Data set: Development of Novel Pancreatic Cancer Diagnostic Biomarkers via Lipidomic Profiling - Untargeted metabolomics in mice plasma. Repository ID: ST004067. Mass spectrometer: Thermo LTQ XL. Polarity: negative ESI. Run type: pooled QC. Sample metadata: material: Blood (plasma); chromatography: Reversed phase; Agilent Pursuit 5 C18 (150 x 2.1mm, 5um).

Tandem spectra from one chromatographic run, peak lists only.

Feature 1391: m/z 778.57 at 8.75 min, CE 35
strong (>30%): 303.33 492.45
medium (5-30%): 259.32 474.55 493.57
weak (<5%): 718.70 731.64

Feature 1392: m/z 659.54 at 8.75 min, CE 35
strong (>30%): 524.39 591.78 615.86
medium (5-30%): 522.92 523.71 532.87 547.61 590.75 592.78 612.88 613.85 614.65 616.90 629.40

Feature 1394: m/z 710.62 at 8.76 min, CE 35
strong (>30%): 664.73

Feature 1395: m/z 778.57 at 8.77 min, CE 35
strong (>30%): 303.27 492.58
medium (5-30%): 259.13 474.54
weak (<5%): 304.25 493.59

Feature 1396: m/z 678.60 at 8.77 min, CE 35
strong (>30%): 632.75
weak (<5%): 633.77

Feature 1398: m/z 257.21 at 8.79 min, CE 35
strong (>30%): 189.22 195.29 211.26 213.11 238.62 239.24
medium (5-30%): 185.01 199.21 214.20 225.28 227.43 228.04 229.99 237.01

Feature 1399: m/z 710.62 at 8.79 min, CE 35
strong (>30%): 664.77

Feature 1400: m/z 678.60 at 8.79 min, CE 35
strong (>30%): 632.70

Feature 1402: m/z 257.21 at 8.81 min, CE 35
strong (>30%): 189.13 195.29 211.15 212.47 213.18 239.21
medium (5-30%): 116.89 157.13 171.14 185.08 199.06 224.89 228.32 238.17

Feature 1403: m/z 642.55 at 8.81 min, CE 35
strong (>30%): 298.05 563.97 575.92 595.47 599.91 609.62
medium (5-30%): 506.07 533.78 573.80 596.12 596.77 597.87 605.34 612.02

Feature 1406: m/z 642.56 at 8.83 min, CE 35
strong (>30%): 575.66
medium (5-30%): 363.66 442.81 505.61 508.18 511.12 521.27 557.41 564.64 573.59 596.04 623.36 624.94 625.68

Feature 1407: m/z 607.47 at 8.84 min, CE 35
strong (>30%): 571.66
medium (5-30%): 538.69 539.71 563.81
weak (<5%): 364.25 575.66 588.94

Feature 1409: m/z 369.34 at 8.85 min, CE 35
strong (>30%): 307.51 323.40 324.49 325.45 351.66
medium (5-30%): 269.28 297.37 299.40 306.31 309.33 310.61 311.39 322.49 326.43

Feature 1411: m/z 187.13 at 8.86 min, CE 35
strong (>30%): 122.25 125.03 139.12 141.18 142.09 169.22
medium (5-30%): 86.97 114.90 116.19 118.09 119.15 129.32 143.02 158.75

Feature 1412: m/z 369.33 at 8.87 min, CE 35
strong (>30%): 297.18 307.45 323.47 324.49 325.55 326.58
medium (5-30%): 257.50 281.28 295.63 298.59 300.27 308.26 322.69 351.53

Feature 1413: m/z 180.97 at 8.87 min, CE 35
strong (>30%): 113.00
medium (5-30%): 124.71 153.10
weak (<5%): 111.10 163.09

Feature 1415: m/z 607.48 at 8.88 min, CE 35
strong (>30%): 571.69
medium (5-30%): 563.78
weak (<5%): 538.77 561.94

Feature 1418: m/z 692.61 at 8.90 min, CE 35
strong (>30%): 646.67
medium (5-30%): 647.81
weak (<5%): 623.50

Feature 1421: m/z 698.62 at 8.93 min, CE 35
strong (>30%): 652.69
weak (<5%): 279.44 653.71

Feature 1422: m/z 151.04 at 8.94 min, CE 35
strong (>30%): 92.80 106.93 108.02 116.97 123.91 130.85

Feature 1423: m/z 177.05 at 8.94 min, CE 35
strong (>30%): 86.30 131.86 133.21 134.08 144.97 149.07 158.21 161.89
medium (5-30%): 132.46 135.07

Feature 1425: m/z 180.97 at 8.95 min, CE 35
strong (>30%): 112.90
weak (<5%): 136.97

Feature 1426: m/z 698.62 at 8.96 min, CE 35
strong (>30%): 652.90
medium (5-30%): 652.22
weak (<5%): 283.18

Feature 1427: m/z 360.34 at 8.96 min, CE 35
strong (>30%): 231.28 291.17 293.12 301.33 313.16 316.54 317.36 331.45 333.32 341.18 343.56
medium (5-30%): 274.91 327.97 332.37

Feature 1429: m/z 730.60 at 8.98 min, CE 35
strong (>30%): 281.34 683.76 684.92
medium (5-30%): 253.24 282.42 403.39 466.50 662.69
weak (<5%): 401.37 421.23 562.01 657.77 661.61 686.02

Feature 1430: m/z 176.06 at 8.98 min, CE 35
strong (>30%): 127.14 133.05 146.83
medium (5-30%): 110.96 130.82 132.16 162.03

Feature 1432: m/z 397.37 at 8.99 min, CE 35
strong (>30%): 325.25 329.05 335.58 351.57 353.39 378.74 379.56
medium (5-30%): 198.96 336.40 347.39 349.19 352.39 354.53 376.50

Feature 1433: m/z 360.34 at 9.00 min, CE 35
strong (>30%): 236.18 291.16 293.09 315.33
medium (5-30%): 193.12 201.25 213.27 231.27 249.02 299.14 316.09 317.34 331.34 333.48

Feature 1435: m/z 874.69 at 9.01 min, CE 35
strong (>30%): 828.76
medium (5-30%): 738.70 805.69
weak (<5%): 813.85 824.81

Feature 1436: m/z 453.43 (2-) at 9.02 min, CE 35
strong (>30%): 317.07 407.62 408.47 409.38 435.55
medium (5-30%): 195.99 316.21 325.21 381.49 385.32 391.46 410.56 412.11 421.28

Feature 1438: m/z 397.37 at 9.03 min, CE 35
strong (>30%): 325.44 336.33 351.57 352.35 353.47 354.41 380.04
medium (5-30%): 283.44 285.79 297.46 298.42 329.44 335.36 337.31

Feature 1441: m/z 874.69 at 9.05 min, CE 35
strong (>30%): 828.65
medium (5-30%): 738.66 805.84 813.83
weak (<5%): 814.89 824.55

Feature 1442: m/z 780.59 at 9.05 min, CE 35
strong (>30%): 279.24 303.20 494.48
medium (5-30%): 259.33 304.36 493.70 495.59 518.50
weak (<5%): 466.61 713.02

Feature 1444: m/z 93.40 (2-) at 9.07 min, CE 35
strong (>30%): 93.04

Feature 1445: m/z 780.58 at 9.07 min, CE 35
strong (>30%): 279.31 303.27 494.53
medium (5-30%): 259.36 304.31 476.48 518.57
weak (<5%): 433.37 519.55 701.68

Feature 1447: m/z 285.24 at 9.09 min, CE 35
strong (>30%): 239.29 240.34 241.08 267.14
medium (5-30%): 86.84 113.02 180.79 213.15 216.98 222.24 223.37 225.25 242.40 256.18

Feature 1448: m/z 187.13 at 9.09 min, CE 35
strong (>30%): 125.05 140.98 142.54
medium (5-30%): 83.22 86.99 115.01 128.90 143.16 144.09 153.99 154.79 168.69 169.31 171.92

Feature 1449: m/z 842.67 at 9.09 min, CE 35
strong (>30%): 796.70
medium (5-30%): 782.92
weak (<5%): 782.24

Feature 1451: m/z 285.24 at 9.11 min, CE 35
strong (>30%): 239.23 240.40 241.27 267.33
medium (5-30%): 181.13 211.31 213.43 217.11 224.32 225.34 242.35 257.17 265.22 268.26

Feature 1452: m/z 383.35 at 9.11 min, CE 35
strong (>30%): 311.40 315.36 337.43 338.33 339.47
medium (5-30%): 178.93 257.15 295.11 321.37 322.30 323.50 353.22 354.47 365.56

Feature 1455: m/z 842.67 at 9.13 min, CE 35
strong (>30%): 796.75
medium (5-30%): 782.61

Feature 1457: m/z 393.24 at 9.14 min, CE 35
strong (>30%): 325.32 349.38
medium (5-30%): 215.21 256.43 257.35 320.36 333.34 347.49 348.40 350.37 356.34 375.02
weak (<5%): 243.16 334.54

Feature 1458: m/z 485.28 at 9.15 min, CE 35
strong (>30%): 283.65 400.33 417.47 421.37 429.42 439.47 469.73 470.62
medium (5-30%): 309.57 422.64 428.34 430.42 441.34 467.58

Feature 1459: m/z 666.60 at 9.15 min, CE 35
strong (>30%): 620.74
medium (5-30%): 621.78
weak (<5%): 385.26

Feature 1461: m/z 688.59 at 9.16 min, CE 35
strong (>30%): 619.86 621.77 641.76 643.74 652.71
medium (5-30%): 237.34 403.42 404.32 534.15 642.42 644.79 645.82 653.73 667.81

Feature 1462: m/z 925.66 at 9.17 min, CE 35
strong (>30%): 797.76 857.57 865.75
medium (5-30%): 790.20 858.60 863.75
weak (<5%): 715.65 788.71 855.86 879.53

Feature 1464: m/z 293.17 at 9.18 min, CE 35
strong (>30%): 137.90 236.33 249.27 265.17
medium (5-30%): 163.03 165.15 193.06 199.11 205.18 225.14 233.08 274.47 275.23 278.04

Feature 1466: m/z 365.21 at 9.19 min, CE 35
strong (>30%): 321.47
medium (5-30%): 137.93 297.29 319.01 322.47 345.17
weak (<5%): 180.99 307.03

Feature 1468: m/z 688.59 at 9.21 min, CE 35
strong (>30%): 619.78 642.00 642.72 643.76 645.93 653.14 667.67 668.76 670.01
medium (5-30%): 449.57 553.55 620.81 621.94 627.91

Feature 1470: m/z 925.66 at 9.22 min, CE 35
strong (>30%): 797.84 857.59 865.20 865.89
weak (<5%): 789.67

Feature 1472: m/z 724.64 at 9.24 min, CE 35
strong (>30%): 678.81 679.86

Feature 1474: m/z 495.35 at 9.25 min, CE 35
strong (>30%): 461.48
medium (5-30%): 360.48 421.72 449.50 451.62
weak (<5%): 271.37 427.67 477.47

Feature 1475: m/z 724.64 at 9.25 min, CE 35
strong (>30%): 678.88
medium (5-30%): 678.19 679.87

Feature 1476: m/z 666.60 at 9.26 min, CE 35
strong (>30%): 620.76
weak (<5%): 621.76

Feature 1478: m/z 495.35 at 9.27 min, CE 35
strong (>30%): 461.40
medium (5-30%): 360.47 433.63 449.31 462.42 476.12

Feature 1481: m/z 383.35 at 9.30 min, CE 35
strong (>30%): 311.48 315.07 321.65 337.49 339.41
medium (5-30%): 209.20 255.15 268.53 275.17 280.59 316.37 322.55 338.20 365.35

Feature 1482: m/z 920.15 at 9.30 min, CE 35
strong (>30%): 701.68 772.97 799.10 800.22 850.33 851.66 858.68 860.99 866.93 873.00
medium (5-30%): 298.41 742.83 785.10 797.75

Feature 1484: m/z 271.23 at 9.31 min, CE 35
strong (>30%): 199.23 210.21 211.12 225.27 227.09 252.49
medium (5-30%): 171.12 209.28 223.15 226.33 253.24

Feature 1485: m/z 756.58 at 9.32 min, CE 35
strong (>30%): 279.23
medium (5-30%): 280.34 476.45 494.50 495.56 709.78 710.73
weak (<5%): 689.84 711.56 713.84

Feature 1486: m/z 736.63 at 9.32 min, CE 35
strong (>30%): 690.62 716.72
medium (5-30%): 405.50 431.56 433.48 691.93 696.88 697.84 717.81
weak (<5%): 425.58 544.91 631.07 648.90 663.88

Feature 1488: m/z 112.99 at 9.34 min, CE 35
strong (>30%): 113.11

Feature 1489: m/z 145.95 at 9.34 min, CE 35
strong (>30%): 99.12 126.64
medium (5-30%): 101.95 117.14

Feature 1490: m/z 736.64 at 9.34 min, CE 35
strong (>30%): 431.50 432.77 690.78 692.01 716.74
medium (5-30%): 433.51 449.51 457.55 563.89 645.95 696.76 697.96 717.67
weak (<5%): 479.71

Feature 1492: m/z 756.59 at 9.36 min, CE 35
strong (>30%): 279.32 494.44
medium (5-30%): 280.25 709.79 710.72
weak (<5%): 476.47 495.40 713.79

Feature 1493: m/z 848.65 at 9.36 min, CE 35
strong (>30%): 797.86 798.91

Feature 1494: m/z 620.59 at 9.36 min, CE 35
strong (>30%): 364.52 575.79 590.81
medium (5-30%): 338.48 339.44 351.24 365.47 380.33 551.65 572.77 577.80 588.82 589.75 591.81

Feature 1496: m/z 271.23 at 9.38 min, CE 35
strong (>30%): 199.31 209.27 211.01 225.23 225.91 227.43 239.12 253.12
medium (5-30%): 112.07 115.11 146.91 202.08 251.97 256.10

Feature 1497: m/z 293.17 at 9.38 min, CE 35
strong (>30%): 221.20 236.32
medium (5-30%): 138.02 156.84 182.01 191.11 194.41 222.30 249.38 250.21 261.05 265.14 275.20 277.39

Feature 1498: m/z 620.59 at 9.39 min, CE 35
strong (>30%): 339.52 364.47 590.87 591.74
medium (5-30%): 263.29 321.40 338.62 365.51 380.51 551.74 572.76 575.72 588.68 589.97

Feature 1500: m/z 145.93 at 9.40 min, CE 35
strong (>30%): 58.80 98.86 127.12
medium (5-30%): 72.89 88.94 100.69 101.86

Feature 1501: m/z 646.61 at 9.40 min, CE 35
strong (>30%): 365.40 390.55 614.68 616.74
medium (5-30%): 263.32 347.52 364.46 391.55 406.48 579.96 599.03 601.87 615.77 617.85

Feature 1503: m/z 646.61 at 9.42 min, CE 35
strong (>30%): 365.53 390.52 616.78
medium (5-30%): 263.31 347.59 364.43 391.60 406.46 577.78 598.90 601.70 614.77 615.81 617.86

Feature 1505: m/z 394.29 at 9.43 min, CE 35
strong (>30%): 335.22 347.21 349.54 351.42
medium (5-30%): 262.86 325.33 326.47 327.44 333.52 350.37 361.54 375.52 377.46 391.47

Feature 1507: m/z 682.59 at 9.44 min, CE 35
strong (>30%): 337.55 383.44 635.92
medium (5-30%): 267.38 338.36 382.53 384.60 426.38 438.33 635.18 636.69 646.84 663.82 664.97

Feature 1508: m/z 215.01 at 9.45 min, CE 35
strong (>30%): 141.13 143.02 147.09 168.95 170.85 196.04 196.96 215.06
medium (5-30%): 82.97 109.09 126.72 155.04 157.06 186.96

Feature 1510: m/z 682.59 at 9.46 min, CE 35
strong (>30%): 383.51 384.45
medium (5-30%): 337.51 394.46 403.40 426.55 438.42 545.39 548.47 634.86 635.61 636.77 646.73 664.83

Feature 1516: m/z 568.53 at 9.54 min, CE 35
strong (>30%): 499.66 508.36 509.87 522.52 550.59
medium (5-30%): 411.79 432.80 467.56 479.87 483.00 494.87 501.46 521.25 523.78

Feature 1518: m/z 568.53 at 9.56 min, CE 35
strong (>30%): 508.42 522.50 523.69
medium (5-30%): 243.04 304.23 317.02 339.66 437.47 457.47 496.52 503.40 507.28 536.69 541.46

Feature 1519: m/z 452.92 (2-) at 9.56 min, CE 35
strong (>30%): 316.86 384.83 391.49 409.70
medium (5-30%): 248.97 383.31 393.60 406.76 407.63 408.52 417.30 433.77 434.50 435.57

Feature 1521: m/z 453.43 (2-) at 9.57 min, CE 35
strong (>30%): 316.83 384.92 409.59
medium (5-30%): 381.54 386.54 391.56 393.85 395.31 406.17 407.57 408.34 410.50 435.56 436.64

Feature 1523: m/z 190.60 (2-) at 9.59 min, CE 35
strong (>30%): 122.13 127.09 134.19 147.06
medium (5-30%): 102.92 159.04 172.38 173.05 176.15

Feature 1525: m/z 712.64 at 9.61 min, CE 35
strong (>30%): 666.74
medium (5-30%): 666.12
weak (<5%): 445.75 473.69 691.88

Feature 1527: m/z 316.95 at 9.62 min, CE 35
strong (>30%): 249.06
medium (5-30%): 112.89 180.97 248.33 272.71
weak (<5%): 257.27 275.16 299.42

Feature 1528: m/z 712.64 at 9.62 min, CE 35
strong (>30%): 666.66
weak (<5%): 433.52 691.93

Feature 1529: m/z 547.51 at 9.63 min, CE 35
strong (>30%): 479.47 503.70 504.66
medium (5-30%): 478.56 480.57
weak (<5%): 410.97 411.72 501.54 502.44

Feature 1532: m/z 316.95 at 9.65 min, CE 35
strong (>30%): 248.83
medium (5-30%): 112.86 180.92
weak (<5%): 229.28 298.65

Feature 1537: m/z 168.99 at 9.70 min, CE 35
strong (>30%): 125.06 125.91 152.96
medium (5-30%): 84.84 98.81 100.87 109.08 124.09 126.89 134.03 141.06 150.17 151.23 154.00

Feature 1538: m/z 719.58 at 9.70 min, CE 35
strong (>30%): 672.69 673.77
medium (5-30%): 255.33 650.81
weak (<5%): 453.63 651.79 661.76

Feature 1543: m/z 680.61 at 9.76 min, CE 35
strong (>30%): 634.72
medium (5-30%): 635.95
weak (<5%): 375.27

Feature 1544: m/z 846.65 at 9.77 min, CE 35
strong (>30%): 785.87 786.87 810.70
medium (5-30%): 648.84 811.74
weak (<5%): 784.77 799.03 799.97

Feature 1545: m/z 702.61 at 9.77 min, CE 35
strong (>30%): 633.72 655.70 658.06 666.86
medium (5-30%): 256.44 420.64 445.43 591.34 634.98 635.82 641.95 656.76 658.93 683.83
